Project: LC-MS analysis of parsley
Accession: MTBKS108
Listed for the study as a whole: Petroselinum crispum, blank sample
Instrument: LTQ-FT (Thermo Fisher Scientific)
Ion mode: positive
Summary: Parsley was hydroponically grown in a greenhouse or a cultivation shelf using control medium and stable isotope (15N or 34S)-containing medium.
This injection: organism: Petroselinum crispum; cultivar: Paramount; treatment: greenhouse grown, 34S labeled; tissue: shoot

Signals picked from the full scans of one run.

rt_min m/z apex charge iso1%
9.89 850.045 5.7e4 - -
9.89 502.310 4.1e4 - -
9.89 243.000 3.5e4 - -
9.89 315.742 3.4e4 - -
9.89 334.875 3.3e4 - -
9.89 239.966 2.8e4 - -
9.89 169.046 2.4e4 - -
9.92 690.662 1.0e5 - -
9.92 409.292 6.1e4 - -
9.92 208.039 5.0e4 - -
9.92 282.991 4.5e4 - -
9.92 185.023 3.1e4 - -
9.92 371.957 2.2e4 - -
9.95 613.919 1.1e5 - -
9.95 480.461 9.7e4 - -
9.95 552.529 8.5e4 - -
9.95 447.427 6.1e4 1 33
9.95 192.062 5.9e4 - -
9.95 167.012 5.3e4 - -
9.95 789.319 5.1e4 - -
9.95 502.300 4.6e4 - -
9.95 381.057 3.8e4 - -
9.95 382.448 3.7e4 - -
9.95 167.013 3.7e4 - -
9.95 243.997 2.9e4 - -
9.95 442.878 2.3e4 - -
9.98 581.588 1.2e5 - -
9.98 552.511 7.2e4 - -
9.98 467.927 4.7e4 - -
9.98 483.904 4.6e4 - -
9.98 356.462 3.9e4 - -
9.98 239.966 3.9e4 - -
9.98 185.022 3.6e4 - -
9.98 499.881 2.9e4 - -
10.02 650.020 1.2e5 - -
10.02 526.200 1.0e5 - -
10.02 480.455 8.9e4 - -
10.02 736.688 8.7e4 - -
10.02 690.644 8.6e4 - -
10.02 480.445 8.4e4 - -
10.02 296.970 7.5e4 - -
10.02 151.035 6.2e4 - -
10.02 442.016 5.0e4 - -
10.02 281.994 4.8e4 - -
10.02 190.002 4.6e4 - -
10.02 301.949 3.1e4 - -
10.02 455.416 2.9e4 - -
10.02 548.883 2.3e4 - -
10.02 266.018 2.1e4 - -
10.05 650.008 1.1e5 - -
10.05 613.897 8.0e4 - -
10.05 736.672 7.4e4 - -
10.05 1104.988 6.6e4 - -
10.05 850.000 5.7e4 - -
10.05 1004.537 4.1e4 - -
10.05 369.924 4.1e4 - -
10.05 789.288 4.0e4 - -
10.05 480.433 3.9e4 - -
10.05 390.437 3.6e4 - -
10.05 255.944 3.6e4 - -
10.05 613.860 3.0e4 - -
10.05 381.035 3.0e4 - -
10.05 441.930 2.9e4 - -
10.05 258.978 2.9e4 - -
10.08 581.576 8.1e4 - -
10.08 690.630 7.8e4 - -
10.08 526.188 7.8e4 - -
10.08 649.992 7.0e4 - -
10.08 613.884 5.7e4 - -
10.08 690.613 4.9e4 - -
10.08 442.002 4.2e4 - -
10.08 526.179 3.9e4 - -
10.08 736.651 3.9e4 - -
10.08 273.954 3.4e4 - -
10.08 502.271 2.9e4 - -
10.08 613.862 2.9e4 - -
10.08 285.972 2.6e4 - -
10.08 356.452 2.5e4 - -
10.08 441.995 2.4e4 - -
10.08 409.258 2.4e4 - -
10.08 789.266 2.3e4 - -
10.08 243.997 2.3e4 - -
10.11 581.559 5.5e4 - -
10.11 649.979 5.3e4 - -
10.11 526.174 5.1e4 - -
10.11 613.872 4.5e4 - -
10.11 736.637 3.9e4 - -
10.11 552.489 2.9e4 - -
10.15 581.566 5.1e4 - -
10.15 1381.168 4.8e4 - -
10.15 1104.951 2.5e4 - -
10.68 206.886 3.4e4 - -
10.78 745.647 3.0e4 1 58
10.82 878.577 1.0e5 1 35
10.82 610.719 6.3e4 - -
10.82 526.758 5.7e4 - -
10.82 962.539 5.6e4 1 44
10.82 669.673 5.6e4 1 63
10.82 694.681 5.4e4 1 21
10.82 442.796 5.1e4 - -
